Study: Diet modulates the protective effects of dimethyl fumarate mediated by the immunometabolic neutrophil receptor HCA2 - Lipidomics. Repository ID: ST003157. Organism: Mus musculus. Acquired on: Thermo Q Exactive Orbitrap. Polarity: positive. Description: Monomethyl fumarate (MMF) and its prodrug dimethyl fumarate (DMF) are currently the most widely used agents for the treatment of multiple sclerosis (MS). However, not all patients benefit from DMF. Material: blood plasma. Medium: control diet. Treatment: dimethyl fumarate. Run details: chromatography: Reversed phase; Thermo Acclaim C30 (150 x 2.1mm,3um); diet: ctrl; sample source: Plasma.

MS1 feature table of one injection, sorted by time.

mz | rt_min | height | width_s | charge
259.2418 | 21.52 | 4.9e6 | 14 | 1
299.2731 | 21.52 | 2.9e6 | 36 | -
285.2572 | 21.52 | 2.1e6 | 28 | -
255.2102 | 21.52 | 1.2e6 | 22 | -
1179.0217 | 21.52 | 1.1e6 | 17 | -
1989.7972 | 21.57 | 9.4e6 | 14 | 1
2618.3377 | 21.57 | 4.4e6 | 11 | 1
866.8162 | 21.57 | 4.2e6 | 17 | -
893.8371 | 21.57 | 3.5e6 | 19 | -
1153.0050 | 21.57 | 1.9e6 | 14 | -
1372.1936 | 21.57 | 1.8e6 | 16 | 1
1346.1692 | 21.61 | 7.2e6 | 11 | 1
944.8629 | 21.61 | 7.0e6 | 19 | 1
1952.7876 | 21.61 | 5.9e6 | 17 | 1
836.8051 | 21.61 | 4.3e6 | 17 | -
1994.7553 | 21.61 | 3.0e6 | 14 | 1
2003.8140 | 21.61 | 1.2e6 | 17 | -
1031.9517 | 21.66 | 8.8e6 | 11 | 1
970.8795 | 21.66 | 8.6e6 | 11 | 1
1308.1601 | 21.66 | 7.9e6 | 11 | -
893.7934 | 21.66 | 6.3e6 | 14 | 1
940.8687 | 21.66 | 6.0e6 | 17 | 1
575.5033 | 21.66 | 5.0e6 | 14 | -
654.6189 | 21.66 | 4.8e6 | 14 | 1
964.8734 | 21.66 | 3.0e6 | 11 | 1
1926.7697 | 21.66 | 1.6e6 | 11 | -
841.7618 | 21.66 | 1.6e6 | 11 | -
1082.9660 | 21.66 | 1.1e6 | 11 | -
937.8192 | 21.70 | 9.1e6 | 11 | 1
911.8037 | 21.70 | 7.9e6 | 11 | -
963.8353 | 21.70 | 7.9e6 | 11 | 1
1279.1992 | 21.70 | 7.7e6 | 14 | 1
1350.1980 | 21.70 | 7.2e6 | 11 | 1
938.8568 | 21.70 | 6.3e6 | 11 | 1
919.8090 | 21.70 | 5.7e6 | 11 | -
607.5660 | 21.70 | 4.1e6 | 11 | -
897.8272 | 21.70 | 3.6e6 | 11 | 1
1045.9664 | 21.70 | 3.0e6 | 11 | 1
633.5815 | 21.70 | 3.0e6 | 17 | -
615.5705 | 21.70 | 2.0e6 | 22 | -
943.8090 | 21.70 | 1.8e6 | 11 | -
1008.8961 | 21.70 | 1.7e6 | 11 | -
945.8229 | 21.70 | 1.4e6 | 11 | 1
996.8926 | 21.70 | 1.2e6 | 20 | 1
989.8500 | 21.75 | 2.9e6 | 14 | 1
1010.9093 | 21.75 | 2.4e6 | 20 | -
1181.0441 | 21.75 | 1.4e6 | 14 | -
659.5973 | 21.75 | 1.4e6 | 28 | 1
635.5984 | 21.75 | 1.3e6 | 23 | -
721.6649 | 21.75 | 1.1e6 | 25 | -
920.8624 | 21.80 | 5.2e6 | 14 | 1
858.8275 | 21.80 | 2.9e6 | 9 | -
1942.8016 | 21.80 | 1.3e6 | 25 | -
674.6712 | 21.85 | 8.1e6 | 11 | -
972.8948 | 21.85 | 6.2e6 | 14 | 1
1030.0057 | 21.85 | 3.1e6 | 11 | -
832.8125 | 21.85 | 2.7e6 | 11 | 1
652.6108 | 21.85 | 2.7e6 | 20 | -
1968.8168 | 21.85 | 2.4e6 | 14 | -
658.6499 | 21.85 | 2.2e6 | 11 | -
894.8477 | 21.85 | 2.0e6 | 14 | 1
644.6047 | 21.85 | 1.7e6 | 14 | -
287.2728 | 21.89 | 5.7e6 | 14 | -
946.8787 | 21.89 | 5.2e6 | 20 | 1
838.8220 | 21.89 | 5.2e6 | 11 | 1
737.6951 | 21.89 | 4.1e6 | 14 | 1
257.2260 | 21.89 | 3.1e6 | 20 | -
869.7895 | 21.89 | 2.9e6 | 25 | -
899.8417 | 21.89 | 2.5e6 | 14 | 1
386.3769 | 21.89 | 1.4e6 | 39 | -
1299.2555 | 21.94 | 9.5e6 | 11 | -
895.8090 | 21.94 | 7.8e6 | 14 | 1
993.9393 | 21.94 | 6.7e6 | 8 | -
942.8847 | 21.94 | 6.4e6 | 23 | -
921.8245 | 21.94 | 4.2e6 | 14 | 1
746.6815 | 21.94 | 2.8e6 | 11 | 1
998.9115 | 21.94 | 2.6e6 | 14 | 1
873.8241 | 21.94 | 1.7e6 | 28 | -
383.3317 | 21.94 | 5.8e5 | 49 | -
1929.7966 | 21.98 | 7.6e6 | 14 | 1
1291.2080 | 21.98 | 6.5e6 | 14 | -
647.5738 | 21.98 | 6.0e6 | 11 | 1
1338.2043 | 21.98 | 3.9e6 | 11 | 1
1965.8894 | 21.98 | 3.8e6 | 14 | -
1033.9675 | 21.98 | 3.7e6 | 8 | 1
1342.2987 | 21.98 | 3.7e6 | 17 | -
1290.2106 | 21.98 | 2.9e6 | 11 | -
966.8890 | 21.98 | 2.9e6 | 11 | 1
1976.7786 | 21.98 | 2.3e6 | 11 | -
939.8312 | 21.98 | 1.7e6 | 28 | -
1157.0412 | 21.98 | 1.4e6 | 23 | 1
968.8446 | 21.98 | 1.3e6 | 11 | 1
846.8272 | 21.98 | 1.0e6 | 11 | -
1915.7841 | 21.98 | 8.5e5 | 11 | -
1183.0553 | 21.98 | 6.8e5 | 20 | 1
1312.1898 | 22.03 | 8.6e6 | 11 | 1
1905.8039 | 22.03 | 8.3e6 | 11 | 1
1936.7678 | 22.03 | 7.2e6 | 11 | 1
1911.7618 | 22.03 | 6.8e6 | 9 | 1
1963.7791 | 22.03 | 5.1e6 | 11 | 1
1314.2789 | 22.03 | 4.5e6 | 11 | 1
1348.2644 | 22.03 | 4.1e6 | 23 | -
1264.1948 | 22.03 | 3.6e6 | 9 | -
687.6046 | 22.03 | 3.4e6 | 11 | 1
965.8515 | 22.03 | 3.4e6 | 11 | -
656.6343 | 22.03 | 2.7e6 | 12 | 1
968.9003 | 22.03 | 2.7e6 | 20 | 1
991.8669 | 22.03 | 2.6e6 | 11 | -
1266.2028 | 22.03 | 1.7e6 | 12 | -
878.8547 | 22.03 | 1.5e6 | 9 | -
930.8857 | 22.03 | 1.4e6 | 9 | -
1986.8589 | 22.03 | 1.3e6 | 9 | 1
1505.2715 | 22.03 | 1.1e6 | 12 | -
1990.7971 | 22.03 | 6.5e5 | 12 | -
1297.1627 | 22.03 | 6.4e5 | 17 | -
1532.2916 | 22.03 | 5.0e5 | 12 | -
1360.2695 | 22.03 | 4.6e5 | 17 | -
1286.1769 | 22.08 | 5.4e6 | 12 | 1
948.8957 | 22.08 | 5.3e6 | 14 | 1
1012.9274 | 22.08 | 4.6e6 | 14 | 1
645.6183 | 22.08 | 4.1e6 | 28 | 1
397.3828 | 22.08 | 3.7e6 | 12 | -
1195.1264 | 22.08 | 3.0e6 | 9 | 1
860.8446 | 22.08 | 2.1e6 | 12 | 1
904.8703 | 22.08 | 2.1e6 | 14 | 1
834.8278 | 22.08 | 1.9e6 | 12 | -
1953.7922 | 22.08 | 1.3e6 | 12 | 1
1966.8011 | 22.08 | 1.3e6 | 12 | -
886.8608 | 22.08 | 1.2e6 | 9 | 1
1927.7751 | 22.08 | 1.2e6 | 9 | -
947.8394 | 22.08 | 1.2e6 | 31 | -
1361.2785 | 22.08 | 9.8e5 | 12 | 1
1974.8738 | 22.08 | 9.3e5 | 9 | -
697.6704 | 22.08 | 8.7e5 | 17 | -
1017.8838 | 22.08 | 8.0e5 | 9 | -
973.8551 | 22.08 | 7.9e5 | 20 | 1
1047.9854 | 22.08 | 7.2e5 | 9 | 1
956.9029 | 22.08 | 5.1e5 | 9 | -
974.9122 | 22.13 | 4.5e6 | 14 | 1
1000.9277 | 22.13 | 3.7e6 | 12 | 1
922.8809 | 22.13 | 3.4e6 | 12 | 1
970.9172 | 22.13 | 3.4e6 | 17 | -
865.8006 | 22.13 | 8.0e5 | 12 | -
643.6027 | 22.13 | 6.2e5 | 11 | -
995.9212 | 22.13 | 6.0e5 | 20 | -
927.8360 | 22.13 | 5.7e5 | 9 | 1
1322.1766 | 22.13 | 4.2e5 | 12 | -
897.8266 | 22.18 | 9.8e6 | 11 | 1
923.8426 | 22.18 | 8.9e6 | 14 | 1
866.8561 | 22.18 | 7.4e6 | 11 | 1
871.8112 | 22.18 | 6.4e6 | 11 | 1
949.8576 | 22.18 | 5.0e6 | 11 | 1
901.8585 | 22.18 | 1.1e6 | 20 | 1
927.8752 | 22.18 | 1.1e6 | 20 | 1
979.8673 | 22.18 | 9.9e5 | 11 | 1
579.5364 | 22.18 | 6.2e5 | 11 | -
552.5078 | 22.18 | 5.4e5 | 11 | -
1026.9446 | 22.18 | 3.7e5 | 14 | -
1524.4239 | 22.18 | 3.2e5 | 11 | -
621.6186 | 22.22 | 5.8e6 | 11 | 1
701.6218 | 22.22 | 1.4e6 | 17 | 1
1481.2695 | 22.22 | 5.8e5 | 17 | 1
1375.2991 | 22.22 | 5.7e5 | 11 | 1
944.8490 | 22.22 | 5.6e5 | 14 | 1
848.8451 | 22.22 | 4.7e5 | 11 | -
874.8600 | 22.22 | 4.7e5 | 14 | -
1508.2929 | 22.22 | 4.6e5 | 11 | 1
1185.0779 | 22.22 | 3.6e5 | 11 | -
1534.3080 | 22.22 | 3.5e5 | 11 | -
2005.8333 | 22.22 | 3.3e5 | 11 | -
879.8170 | 22.22 | 3.1e5 | 11 | -
689.6465 | 22.22 | 2.7e5 | 11 | -
962.9136 | 22.27 | 7.8e6 | 11 | 1
988.9293 | 22.27 | 7.3e6 | 14 | 1
936.8980 | 22.27 | 5.7e6 | 14 | 1
1014.9448 | 22.27 | 4.9e6 | 14 | 1
1350.2870 | 22.27 | 3.1e6 | 11 | 1
1354.2381 | 22.27 | 2.5e6 | 14 | 1
967.8691 | 22.27 | 2.2e6 | 11 | -
993.8848 | 22.27 | 1.8e6 | 14 | 1
941.8537 | 22.27 | 1.2e6 | 14 | 1
1019.9004 | 22.27 | 1.1e6 | 11 | 1
1979.8156 | 22.27 | 1.1e6 | 23 | -
2006.8495 | 22.27 | 8.6e5 | 11 | 1
1066.9769 | 22.27 | 5.2e5 | 11 | 1
999.8736 | 22.27 | 3.6e5 | 14 | 1
822.8288 | 22.27 | 2.5e5 | 11 | -
1980.8364 | 22.32 | 8.2e6 | 11 | 1
1975.8853 | 22.32 | 6.6e6 | 11 | -
670.6513 | 22.32 | 4.3e6 | 11 | -
1306.2445 | 22.32 | 4.0e6 | 9 | -
675.6066 | 22.32 | 2.5e6 | 11 | 1
906.8877 | 22.32 | 1.2e6 | 11 | 1
932.9040 | 22.32 | 1.0e6 | 14 | 1
880.8717 | 22.32 | 9.5e5 | 11 | -
1040.9605 | 22.32 | 9.3e5 | 17 | 1
996.9336 | 22.32 | 7.8e5 | 23 | 1
911.8428 | 22.32 | 7.5e5 | 11 | 1
958.9194 | 22.32 | 6.2e5 | 14 | 1
1949.8647 | 22.32 | 3.8e5 | 14 | -
937.8585 | 22.32 | 3.8e5 | 14 | 1
1348.1918 | 22.32 | 3.6e5 | 17 | 1
1263.1922 | 22.36 | 6.6e6 | 8 | 1
976.9290 | 22.36 | 2.0e6 | 13 | 1
673.6514 | 22.36 | 1.3e6 | 27 | 1
1268.1466 | 22.36 | 9.1e5 | 8 | 1
862.8614 | 22.36 | 7.1e5 | 13 | 1
1344.2498 | 22.36 | 6.2e5 | 16 | -
888.8777 | 22.36 | 5.4e5 | 11 | 1
635.6357 | 22.36 | 4.3e5 | 11 | -
1001.8883 | 22.36 | 3.3e5 | 20 | 1
1994.8507 | 22.36 | 3.0e5 | 17 | 1
823.5163 | 22.36 | 2.3e5 | 107 | 1
1093.9966 | 22.36 | 2.3e5 | 8 | -
893.8340 | 22.36 | 2.0e5 | 13 | -
946.9210 | 22.41 | 4.2e6 | 14 | 1
647.6364 | 22.41 | 4.1e6 | 12 | 1
950.9142 | 22.41 | 1.7e6 | 13 | 1
1002.9454 | 22.41 | 1.3e6 | 13 | 1
1212.9967 | 22.41 | 7.1e5 | 10 | 1
1028.9608 | 22.41 | 5.3e5 | 13 | 1
981.8838 | 22.41 | 4.4e5 | 16 | 1
955.8687 | 22.41 | 4.3e5 | 16 | 1
896.7728 | 22.41 | 4.1e5 | 51 | -
1339.2928 | 22.41 | 3.5e5 | 10 | -
929.8882 | 22.41 | 3.4e5 | 24 | -
867.8183 | 22.41 | 3.3e5 | 10 | 1
836.8467 | 22.41 | 3.1e5 | 12 | 1
1007.9018 | 22.41 | 3.0e5 | 12 | 1
920.7786 | 22.41 | 2.2e5 | 40 | -
920.9056 | 22.46 | 5.8e6 | 10 | 1
925.8606 | 22.46 | 4.5e6 | 11 | 1
972.9356 | 22.46 | 2.2e6 | 17 | 1
977.8911 | 22.46 | 1.3e6 | 14 | 1
675.6670 | 22.46 | 6.9e5 | 11 | 1
903.8794 | 22.46 | 5.1e5 | 10 | -
1510.3124 | 22.46 | 2.0e5 | 10 | -
621.6211 | 22.49 | 5.2e6 | 11 | 1
894.8909 | 22.49 | 3.0e6 | 10 | 1
899.8455 | 22.49 | 2.8e6 | 10 | 1
951.8764 | 22.49 | 2.4e6 | 16 | 1
649.6517 | 22.49 | 1.4e6 | 10 | 1
579.5377 | 22.49 | 4.2e5 | 13 | -
990.9486 | 22.53 | 2.2e6 | 10 | 1
1042.9802 | 22.53 | 8.2e5 | 14 | 1
995.9045 | 22.53 | 6.1e5 | 11 | 1
1016.9644 | 22.55 | 1.1e6 | 15 | 1
1095.0124 | 22.55 | 9.9e5 | 11 | 1
965.9367 | 22.55 | 9.2e5 | 9 | 1
969.8897 | 22.55 | 4.5e5 | 11 | 1
1099.9682 | 22.55 | 3.4e5 | 9 | 1
1047.9349 | 22.55 | 2.7e5 | 11 | 1
1021.9202 | 22.59 | 4.3e5 | 15 | 1
661.6501 | 22.59 | 2.1e5 | 15 | 1
934.9234 | 22.62 | 4.3e5 | 10 | 1
939.8785 | 22.62 | 4.0e5 | 10 | 1
1281.0827 | 22.62 | 2.1e5 | 10 | 1
1331.2600 | 22.64 | 2.7e6 | 8 | 1
1336.2134 | 22.64 | 6.6e5 | 9 | 1
1068.9971 | 22.64 | 5.9e5 | 18 | 1
635.6382 | 22.64 | 4.3e5 | 10 | -
913.8635 | 22.64 | 3.8e5 | 8 | 1
908.9078 | 22.64 | 3.5e5 | 8 | 1
960.9393 | 22.64 | 3.1e5 | 15 | 1
1121.0287 | 22.64 | 2.8e5 | 11 | 1
1083.0156 | 22.64 | 2.2e5 | 14 | 1
1073.9521 | 22.64 | 2.0e5 | 16 | 1
1004.9652 | 22.67 | 3.6e5 | 10 | 1
1056.9964 | 22.67 | 2.4e5 | 12 | 1
978.9489 | 22.69 | 4.1e5 | 12 | 1
1109.0291 | 22.69 | 2.8e5 | 9 | 1
1000.9698 | 22.72 | 3.0e5 | 12 | 1
1030.9806 | 22.72 | 2.6e5 | 16 | 1
675.6693 | 22.74 | 8.0e5 | 12 | 1
1147.0441 | 22.74 | 2.4e5 | 11 | 1
948.9387 | 22.76 | 1.6e6 | 11 | 1
953.8937 | 22.76 | 1.4e6 | 9 | 1
649.6537 | 22.78 | 1.4e6 | 10 | 1
922.9226 | 22.78 | 1.1e6 | 10 | 1
1097.0282 | 22.78 | 9.6e5 | 10 | 1
974.9547 | 22.78 | 9.1e5 | 16 | 1
979.9093 | 22.78 | 6.1e5 | 16 | 1
1101.9840 | 22.78 | 3.2e5 | 11 | 1
873.7792 | 22.78 | 3.1e5 | 80 | -
927.8774 | 22.82 | 1.1e6 | 10 | 1
1071.0126 | 22.82 | 7.4e5 | 13 | 1
1018.9807 | 22.82 | 4.7e5 | 11 | 1
677.6849 | 22.82 | 2.7e5 | 10 | 1
1123.0442 | 22.85 | 8.1e5 | 9 | 1
1127.9993 | 22.85 | 3.3e5 | 9 | 1
1075.9673 | 22.85 | 2.8e5 | 13 | 1
992.9646 | 22.88 | 4.6e5 | 10 | 1
1044.9968 | 22.91 | 5.5e5 | 16 | 1
899.7953 | 22.91 | 3.1e5 | 78 | -
1399.3220 | 22.93 | 3.5e5 | 8 | 1
1111.0441 | 22.93 | 2.9e5 | 9 | 1
1085.0282 | 22.96 | 2.6e5 | 15 | 1
976.9697 | 23.07 | 4.3e5 | 10 | 1
981.9249 | 23.07 | 3.8e5 | 10 | 1
1125.0596 | 23.10 | 1.0e6 | 9 | 1
1073.0279 | 23.10 | 3.6e5 | 17 | 1
1130.0145 | 23.10 | 3.5e5 | 11 | 1
1099.0438 | 23.12 | 7.8e5 | 12 | 1
950.9537 | 23.12 | 3.8e5 | 8 | 1
677.6855 | 23.12 | 3.8e5 | 9 | 1
1103.9988 | 23.12 | 3.0e5 | 14 | 1
1002.9858 | 23.12 | 2.0e5 | 16 | 1
955.9076 | 23.14 | 4.0e5 | 10 | 1
1047.0116 | 23.14 | 2.3e5 | 12 | 1
1151.0747 | 23.14 | 2.3e5 | 10 | 1
1020.9960 | 23.20 | 3.8e5 | 11 | 1
879.7464 | 23.23 | 3.3e5 | 68 | 1
924.8025 | 23.23 | 2.7e5 | 6 | 1
922.7925 | 23.23 | 2.7e5 | 70 | -
903.7475 | 23.23 | 2.2e5 | 79 | 1
926.8228 | 23.23 | 2.2e5 | 6 | -
877.7319 | 23.23 | 2.2e5 | 72 | -
1127.0754 | 23.35 | 3.9e5 | 13 | 1
1101.0593 | 23.41 | 3.2e5 | 11 | 1
1153.0909 | 23.43 | 2.4e5 | 11 | 1
1501.4220 | 25.36 | 4.4e5 | 10 | 1
1529.4527 | 25.92 | 2.5e5 | 11 | 1
1569.4840 | 25.92 | 2.5e5 | 11 | 1
369.3520 | 26.33 | 9.1e5 | 5 | 1
690.6203 | 26.33 | 5.7e5 | 5 | 1
666.6202 | 26.33 | 3.1e5 | 5 | 1
872.7729 | 26.33 | 2.0e5 | 5 | 1
695.5739 | 32.49 | 3.7e5 | 4 | 1
876.8010 | 32.49 | 2.5e5 | 7 | 1
369.3513 | 32.51 | 3.0e5 | 5 | 1
874.7861 | 32.51 | 3.0e5 | 5 | 1
690.6188 | 32.51 | 2.2e5 | 4 | -
493.4987 | 34.90 | 2.0e5 | 430 | -
636.6473 | 35.22 | 2.3e5 | 386 | -
495.9041 | 35.26 | 2.2e5 | 5 | -
524.5222 | 35.55 | 4.4e5 | 440 | -
509.9202 | 35.55 | 2.3e5 | 5 | 1
552.5534 | 35.94 | 5.3e5 | 419 | 1
549.5432 | 35.94 | 2.3e5 | 875 | -
580.5846 | 35.99 | 3.4e5 | 417 | 1
464.4645 | 36.06 | 5.5e5 | 438 | 1
492.4958 | 36.06 | 5.1e5 | 441 | -
608.6160 | 36.06 | 2.9e5 | 419 | 1
521.5120 | 36.06 | 2.5e5 | 872 | -
520.5272 | 36.59 | 2.6e5 | 413 | -
920.8399 | 36.72 | 1.0e6 | 9 | 1
988.8275 | 36.72 | 9.8e5 | 9 | 1
852.8524 | 36.72 | 9.7e5 | 9 | 1
634.8747 | 36.72 | 9.1e5 | 9 | 1
1056.8147 | 36.72 | 8.9e5 | 9 | 1
716.8778 | 36.72 | 8.6e5 | 9 | 1
256.2991 | 36.72 | 8.4e5 | 9 | 1
648.8904 | 36.72 | 8.1e5 | 9 | 1
770.8493 | 36.72 | 8.0e5 | 9 | 1
566.8874 | 36.72 | 7.8e5 | 9 | 1
702.8622 | 36.72 | 7.7e5 | 9 | 1
784.8649 | 36.72 | 7.7e5 | 9 | 1
974.8117 | 36.72 | 7.5e5 | 9 | 1
906.8239 | 36.72 | 7.4e5 | 9 | 1
1124.8024 | 36.72 | 7.2e5 | 9 | -
430.9127 | 36.72 | 7.1e5 | 9 | 1
838.8367 | 36.72 | 7.1e5 | 9 | 1
498.9000 | 36.72 | 6.7e5 | 9 | -
512.9156 | 36.72 | 6.7e5 | 9 | 1
580.9030 | 36.72 | 6.6e5 | 9 | 1
1192.7895 | 36.72 | 6.1e5 | 9 | 1
444.9283 | 36.72 | 5.8e5 | 9 | 1
1042.7987 | 36.72 | 5.8e5 | 9 | 1
866.8686 | 36.72 | 5.3e5 | 9 | 1
934.8561 | 36.72 | 5.1e5 | 9 | 1
1002.8441 | 36.72 | 4.8e5 | 9 | 1
1110.7863 | 36.72 | 4.7e5 | 9 | 1
1070.8312 | 36.72 | 4.6e5 | 9 | 1
1260.7773 | 36.72 | 3.8e5 | 9 | -
1138.8195 | 36.72 | 3.6e5 | 9 | 1
1328.7640 | 36.72 | 3.4e5 | 9 | -
730.8933 | 36.72 | 3.4e5 | 9 | -
662.9061 | 36.72 | 3.1e5 | 9 | -
1178.7734 | 36.72 | 3.1e5 | 9 | -
798.8808 | 36.72 | 3.1e5 | 9 | -
594.9187 | 36.72 | 2.7e5 | 9 | -
1206.8063 | 36.72 | 2.7e5 | 9 | -
1396.7530 | 36.72 | 2.6e5 | 9 | -
1022.8217 | 36.72 | 2.5e5 | 12 | -
1246.7616 | 36.72 | 2.3e5 | 9 | -
1274.7943 | 36.72 | 2.2e5 | 9 | 1
995.8356 | 36.72 | 2.1e5 | 9 | -
1464.7384 | 36.72 | 2.1e5 | 12 | -
510.5063 | 36.72 | 2.0e5 | 187 | 1
